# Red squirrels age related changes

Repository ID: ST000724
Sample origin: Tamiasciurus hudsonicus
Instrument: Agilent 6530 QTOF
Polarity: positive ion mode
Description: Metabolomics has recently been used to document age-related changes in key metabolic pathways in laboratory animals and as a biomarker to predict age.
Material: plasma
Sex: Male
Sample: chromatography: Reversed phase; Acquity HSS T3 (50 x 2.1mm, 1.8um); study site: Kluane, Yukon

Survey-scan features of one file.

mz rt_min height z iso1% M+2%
107.071 10.25 5.4e3 - - -
207.158 10.28 4.8e3 - - -
211.096 10.28 3.2e3 - - -
197.079 10.28 2.0e4 1 8 -
175.097 10.28 5.8e3 1 17 -
143.071 10.28 5.8e3 - - -
308.154 10.28 4.8e3 - - -
220.137 10.29 4.8e3 - - -
109.101 10.31 3.8e3 1 13 -
127.111 10.33 4.1e3 - - -
250.148 10.35 5.7e3 - - -
229.141 10.39 2.1e4 1 12 -
283.202 10.39 6.1e3 - - -
207.159 10.39 5.2e3 1 18 -
186.090 10.43 1.7e4 1 14 -
139.112 10.43 4.0e3 - - -
184.993 10.45 3.4e3 - - -
197.115 10.45 3.3e3 - - -
229.141 10.54 1.4e4 - - -
207.156 10.54 4.4e3 - - -
285.139 10.58 3.4e3 - - -
532.749 10.58 3.2e3 2 75 -
190.087 10.62 1.5e4 1 15 -
130.066 10.62 4.5e3 - - -
341.219 10.63 7.4e3 1 21 -
216.160 10.63 5.2e3 - - -
227.126 10.68 3.4e3 1 21 -
497.143 10.72 1.5e4 1 25 -
299.129 10.72 1.3e4 1 17 -
492.189 10.73 3.8e3 - - -
431.203 10.73 9.7e3 1 24 -
453.187 10.73 3.1e3 - - -
250.148 10.74 1.3e4 - - -
186.149 10.76 5.8e3 - - -
355.176 10.76 3.7e3 - - -
281.186 10.78 6.3e3 - - -
337.212 10.78 7.8e3 1 28 -
569.316 10.80 8.7e3 1 27 -
564.359 10.80 4.3e3 1 28 -
296.154 10.80 3.4e3 - - -
547.333 10.81 3.1e3 1 31 10
233.080 10.83 6.4e3 - - -
179.105 10.83 9.9e3 1 10 -
285.097 10.83 6.3e3 - - -
83.050 10.83 4.0e3 - - -
171.148 10.84 4.6e3 1 12 -
392.704 10.86 6.8e3 2 47 -
315.145 10.87 6.7e3 - - -
337.128 10.88 8.2e3 - - -
237.112 10.88 4.2e3 - - -
297.136 10.88 3.1e3 - - -
247.095 10.88 4.7e3 1 19 -
169.123 10.89 3.2e3 - - -
126.978 10.90 6.0e3 1 17 -
193.120 10.92 3.2e3 - - -
134.548 10.95 4.4e3 - - -
185.117 10.96 1.1e4 - - -
189.113 10.96 8.5e3 1 13 -
125.096 10.96 6.3e3 - - -
227.062 10.96 3.8e3 - - -
206.139 10.97 4.8e3 - - -
284.059 10.97 3.1e3 - - -
222.113 10.99 5.8e3 - - -
189.023 11.05 4.1e3 1 13 -
246.023 11.06 4.5e3 - - -
244.154 11.10 4.2e3 1 19 -
436.209 11.12 3.3e3 1 26 13
229.143 11.13 4.5e3 - - -
211.131 11.14 4.8e3 - - -
218.139 11.14 3.9e3 - - -
184.994 11.14 3.5e3 - - -
197.117 11.15 3.7e3 1 21 -
224.106 11.15 3.2e3 - - -
201.112 11.16 7.9e3 - - -
179.104 11.23 3.3e3 - - -
383.169 11.23 4.6e3 - - -
209.095 11.25 1.4e4 1 13 -
151.051 11.27 4.1e3 - - -
227.126 11.28 1.3e4 1 14 -
155.107 11.28 6.1e3 1 14 -
195.100 11.29 9.6e3 - - -
163.040 11.32 6.4e3 1 13 -
217.048 11.33 1.5e4 1 11 -
613.340 11.33 4.2e3 1 36 -
318.168 11.33 3.3e3 2 27 -
302.196 11.34 5.4e3 1 22 -
667.299 11.37 8.3e3 2 68 -
678.289 11.37 3.5e3 2 58 -
284.151 11.43 3.3e3 - - -
193.120 11.45 6.2e3 - - -
209.115 11.48 7.7e3 - - -
267.169 11.50 3.9e3 - - -
229.142 11.51 8.1e3 1 16 -
281.185 11.55 1.0e4 - - -
369.156 11.55 4.1e3 1 30 -
258.207 11.57 1.4e4 1 18 -
157.122 11.58 3.2e3 - - -
197.116 11.58 4.1e3 - - -
139.111 11.59 3.1e3 - - -
355.174 11.68 1.0e4 1 19 -
369.156 11.70 4.3e3 1 20 16
211.098 11.74 5.7e3 - - -
281.183 11.76 6.0e3 - - -
383.170 11.77 3.4e3 - - -
533.236 11.78 5.1e3 1 35 16
267.128 11.78 3.2e3 - - -
340.179 11.80 3.4e3 2 29 -
184.992 11.83 3.8e3 - - -
281.138 11.83 4.0e3 - - -
213.068 11.86 5.4e3 - - -
130.065 11.86 3.0e3 - - -
190.087 11.87 9.5e3 - - -
191.087 11.88 9.2e3 1 11 -
212.070 11.88 6.4e3 - - -
183.101 11.93 3.3e3 - - -
258.207 12.03 1.7e4 1 15 -
184.993 12.03 3.7e3 - - -
361.141 12.04 9.0e3 1 21 -
525.234 12.08 7.2e3 1 33 -
207.100 12.09 4.6e3 - - -
167.116 12.09 3.6e3 - - -
195.101 12.11 3.8e3 - - -
227.127 12.12 8.0e3 - - -
247.131 12.23 3.9e3 1 19 -
209.116 12.26 7.7e3 - - -
151.076 12.28 8.1e3 - - -
253.143 12.28 7.8e3 1 20 -
451.159 12.28 4.0e3 - - -
249.116 12.32 4.1e3 - - -
223.095 12.34 1.4e4 - - -
251.136 12.34 4.0e3 - - -
165.092 12.34 3.1e3 - - -
183.102 12.34 5.8e3 - - -
197.116 12.44 7.1e3 - - -
238.139 12.44 5.7e3 1 24 -
319.118 12.44 5.0e3 1 17 -
198.148 12.45 4.7e3 - - -
179.107 12.45 4.1e3 1 19 -
216.160 12.45 3.2e3 - - -
237.110 12.46 1.5e4 - - -
155.107 12.46 8.1e3 1 15 -
188.165 12.46 5.9e3 1 15 -
151.108 12.46 3.7e3 - - -
195.100 12.47 1.3e4 1 12 -
209.116 12.56 6.9e3 - - -
293.140 12.62 3.1e3 1 20 -
311.152 12.63 4.1e3 - - -
329.168 12.63 3.1e3 - - -
135.117 12.64 1.5e4 1 13 -
153.127 12.64 5.0e3 1 17 -
347.173 12.64 3.4e3 - - -
193.064 12.64 1.1e4 2 21 -
364.197 12.64 4.9e3 - - -
401.091 12.64 3.7e3 1 24 -
431.125 12.64 3.1e3 - - -
169.122 12.69 4.1e3 - - -
178.123 12.71 5.4e3 - - -
225.116 12.71 3.7e3 - - -
225.113 12.79 5.6e3 - - -
227.126 12.80 3.1e3 - - -
199.131 12.81 9.2e3 - - -
175.112 12.86 1.0e4 1 14 -
283.154 12.92 3.3e3 - - -
329.193 12.94 3.5e3 - - -
171.138 12.95 1.9e4 1 13 -
157.122 12.95 1.5e4 1 12 -
118.552 12.95 1.1e4 - - -
139.111 12.99 4.2e3 - - -
349.201 13.00 5.6e3 1 30 -
219.100 13.01 3.0e3 - - -
197.115 13.02 6.0e3 - - -
211.130 13.10 1.4e4 1 12 -
297.179 13.15 3.1e3 1 29 -
207.136 13.16 3.8e3 1 22 -
292.191 13.18 7.2e3 1 22 -
355.142 13.18 4.2e3 - - -
225.111 13.19 1.6e4 1 16 -
314.233 13.19 1.3e4 1 22 -
409.184 13.19 8.2e3 1 23 10
193.158 13.19 3.6e3 - - -
233.092 13.19 1.2e4 - - -
211.117 13.19 1.1e4 - - -
185.117 13.19 8.0e3 1 13 -
98.984 13.19 7.3e3 - - -
155.047 13.21 6.8e3 - - -
561.232 13.21 3.4e3 1 32 13
283.201 13.23 9.3e3 1 21 -
331.203 13.25 6.1e3 - - -
247.131 13.27 7.7e3 - - -
155.107 13.32 6.1e3 - - -
267.157 13.32 3.8e3 - - -
177.089 13.34 6.2e3 - - -
109.101 13.34 3.3e3 - - -
181.122 13.35 8.0e3 - - -
251.129 13.35 3.3e3 - - -
211.129 13.35 3.3e3 1 22 -
203.104 13.36 8.7e3 1 12 -
399.164 13.39 8.9e3 1 21 -
253.110 13.42 9.1e3 - - -
361.202 13.60 9.2e3 1 24 -
383.187 13.60 3.2e3 - - -
172.977 13.61 1.3e4 - - -
97.970 13.61 5.2e3 - - -
269.139 13.67 3.9e3 - - -
113.097 13.68 4.4e3 - - -
173.118 13.69 4.4e3 - - -
267.157 13.69 1.0e4 1 17 -
297.168 13.69 3.4e3 - - -
155.108 13.69 3.3e3 - - -
236.072 13.70 1.1e4 - - -
214.090 13.70 1.0e4 - - -
223.132 13.71 3.6e3 - - -
277.041 13.73 1.2e4 - - -
97.990 13.73 8.7e3 - - -
235.029 13.73 6.7e3 - - -
139.019 13.73 5.7e3 - - -
194.082 13.73 3.1e3 - - -
151.076 13.74 1.3e4 1 13 -
380.118 13.74 8.3e3 1 29 -
190.563 13.74 6.5e3 - - -
287.049 13.74 5.8e3 1 20 -
189.022 13.74 5.6e3 - - -
289.051 13.74 3.9e3 - - -
396.089 13.74 3.8e3 1 34 -
165.092 13.74 3.2e3 - - -
133.065 13.74 2.1e4 - - -
246.022 13.74 1.7e4 1 16 -
339.091 13.74 1.1e4 1 19 -
136.043 13.74 6.6e3 - - -
276.054 13.74 4.8e3 - - -
357.129 13.74 4.7e3 1 27 -
253.067 13.74 4.2e3 - - -
265.143 13.74 3.7e3 - - -
230.050 13.75 1.5e4 - - -
227.128 13.75 3.2e3 - - -
281.139 13.75 3.1e3 - - -
209.117 13.76 1.3e4 1 15 -
187.133 13.77 4.8e3 - - -
180.102 13.78 4.9e3 - - -
227.127 13.78 3.8e3 - - -
253.142 13.78 3.2e3 - - -
411.199 13.81 3.8e3 - - -
169.122 13.83 7.3e3 1 13 -
382.209 13.88 3.9e3 2 40 -
242.145 13.89 3.9e3 - - -
327.172 13.92 4.3e3 - - -
225.111 13.93 2.0e4 1 14 -
203.128 13.93 4.5e3 - - -
185.119 13.94 8.5e3 - - -
313.174 14.00 3.7e3 - - -
537.268 14.03 4.7e3 1 31 11
479.264 14.04 5.5e3 1 33 -
747.408 14.04 6.8e3 1 55 17
327.178 14.05 5.1e3 - - -
299.184 14.07 9.0e3 1 24 -
713.295 14.08 4.5e3 1 37 16
253.143 14.09 4.4e3 - - -
711.284 14.13 9.7e3 1 39 -
517.241 14.13 9.1e3 1 28 -
283.205 14.13 8.3e3 1 25 8
459.238 14.13 7.3e3 1 29 -
513.271 14.13 7.0e3 1 33 -
143.960 14.13 5.6e3 - - -
337.238 14.14 1.4e4 1 25 -
441.228 14.14 5.0e3 1 25 15
221.116 14.20 4.6e3 1 20 -
194.082 14.21 3.2e3 - - -
327.178 14.23 7.3e3 - - -
295.153 14.25 5.4e3 - - -
322.170 14.26 3.3e3 - - -
383.172 14.31 7.4e3 1 23 -
121.098 14.31 6.7e3 - - -
243.157 14.31 3.3e3 - - -
95.086 14.32 3.6e3 1 15 -
209.117 14.34 1.3e4 1 13 -
187.133 14.34 8.7e3 - - -
155.107 14.34 7.7e3 1 16 -
171.138 14.34 5.1e3 - - -
253.149 14.35 3.4e3 - - -
230.175 14.36 6.6e3 - - -
367.138 14.36 3.4e3 - - -
252.158 14.37 8.9e3 - - -
212.160 14.37 6.4e3 - - -
248.168 14.38 1.2e4 - - -
479.264 14.38 6.6e3 1 30 -
321.240 14.38 3.9e3 1 26 -
713.299 14.39 1.0e4 1 39 16
303.232 14.39 4.5e3 1 32 -
497.276 14.39 3.4e3 1 35 -
139.112 14.42 1.5e4 1 13 -
570.340 14.42 3.5e3 1 34 9
212.136 14.44 3.7e3 - - -
158.006 14.44 3.2e3 - - -
163.112 14.47 1.2e4 1 12 -
270.660 14.47 4.4e3 1 18 -
379.211 14.59 3.8e3 1 27 -
265.146 14.60 4.1e3 - - -
379.214 14.62 3.4e3 - - -
285.170 14.63 3.6e3 - - -
184.990 14.64 5.2e3 - - -
268.188 14.65 4.4e3 - - -
214.179 14.65 4.4e3 1 19 -
209.119 14.65 4.1e3 - - -
253.142 14.66 6.8e3 1 18 -
297.169 14.68 3.8e3 - - -
223.133 14.70 3.9e3 - - -
263.127 14.71 5.1e3 - - -
261.112 14.72 1.1e4 1 16 -
309.170 14.76 3.1e3 - - -
358.260 14.79 7.9e3 1 28 -
191.164 14.80 5.1e3 - - -
59.051 14.80 3.5e3 1 11 -
245.080 14.81 5.9e3 1 17 -
149.021 14.81 5.2e3 - - -
304.649 14.82 4.3e3 - - -
570.341 14.83 2.1e4 1 28 8
74.097 14.83 8.2e3 - - -
404.277 14.83 3.6e3 - - -
136.060 14.84 5.3e3 - - -
467.224 14.85 6.1e3 1 30 13
91.055 14.85 4.3e3 - - -
658.353 14.85 3.2e3 - - -
230.094 14.85 3.2e3 - - -
119.050 14.85 2.1e4 1 9 -
276.092 14.85 8.3e3 - - -
292.065 14.85 3.6e3 1 23 29
216.196 14.86 4.8e3 - - -
238.180 14.87 4.5e3 - - -
221.116 14.92 6.8e3 - - -
185.121 14.96 4.3e3 - - -
265.144 14.96 3.9e3 - - -
217.145 14.98 3.4e3 - - -
209.118 15.00 5.7e3 - - -
570.341 15.07 1.9e4 1 30 8
304.648 15.08 4.3e3 - - -
327.180 15.10 3.6e3 - - -
199.133 15.10 3.4e3 - - -
233.152 15.14 5.4e3 - - -
295.154 15.14 5.0e3 1 22 -
515.286 15.15 7.3e3 1 28 -
537.268 15.15 5.5e3 1 32 -
321.241 15.15 5.2e3 1 26 -
245.080 15.16 1.6e4 1 13 -
177.055 15.17 5.8e3 1 13 -
327.182 15.17 4.3e3 - - -
235.133 15.18 4.0e3 - - -
568.324 15.20 3.6e3 - - -
315.114 15.21 3.6e3 - - -
231.159 15.22 4.1e3 - - -
214.148 15.22 3.4e3 - - -
155.570 15.23 7.9e3 2 16 -
347.187 15.23 4.7e3 1 28 -
327.180 15.23 4.3e3 - - -
135.056 15.24 3.8e3 - - -
361.201 15.25 3.4e3 - - -
223.132 15.25 3.8e3 - - -
267.158 15.26 5.6e3 1 18 -
255.157 15.29 1.7e4 1 16 -
331.119 15.32 4.6e3 - - -
369.154 15.33 8.7e3 1 18 -
362.255 15.35 1.6e4 1 25 -
209.118 15.40 3.7e3 - - -
180.136 15.44 1.3e4 1 14 -
294.207 15.46 4.1e3 - - -
355.190 15.47 5.1e3 1 24 -
333.207 15.48 1.7e4 1 22 9
328.249 15.50 8.5e3 - - -
477.216 15.50 4.0e3 1 30 -
271.155 15.51 3.6e3 - - -
293.143 15.52 3.3e3 - - -
207.136 15.55 4.8e3 1 17 -
142.966 15.56 5.3e3 - - -
391.211 15.60 5.2e3 1 25 15
387.215 15.60 4.8e3 - - -
381.224 15.60 3.7e3 - - -
221.115 15.60 3.4e3 - - -
515.286 15.61 7.4e3 1 32 -
347.221 15.61 7.1e3 1 32 -
537.267 15.61 4.3e3 1 32 -
369.204 15.62 3.5e3 - - -
267.158 15.65 4.3e3 - - -
239.127 15.67 4.3e3 - - -
255.157 15.72 1.4e4 - - -
337.238 15.72 7.2e3 1 24 -
535.252 15.72 5.5e3 - - -
513.270 15.72 3.5e3 - - -
251.130 15.73 3.1e3 - - -
183.138 15.74 3.3e3 1 18 -
297.171 15.76 3.3e3 - - -
387.215 15.77 9.5e3 1 26 12
381.226 15.77 3.0e3 - - -
249.148 15.78 4.4e3 - - -
365.231 15.78 3.2e3 1 28 -
235.155 15.80 3.4e3 - - -
386.254 15.80 3.6e3 - - -
252.157 15.83 6.2e3 - - -
230.175 15.83 3.4e3 - - -
235.161 15.85 6.0e3 1 19 -
262.662 15.88 1.4e4 2 38 -
537.267 15.90 3.2e3 1 45 -
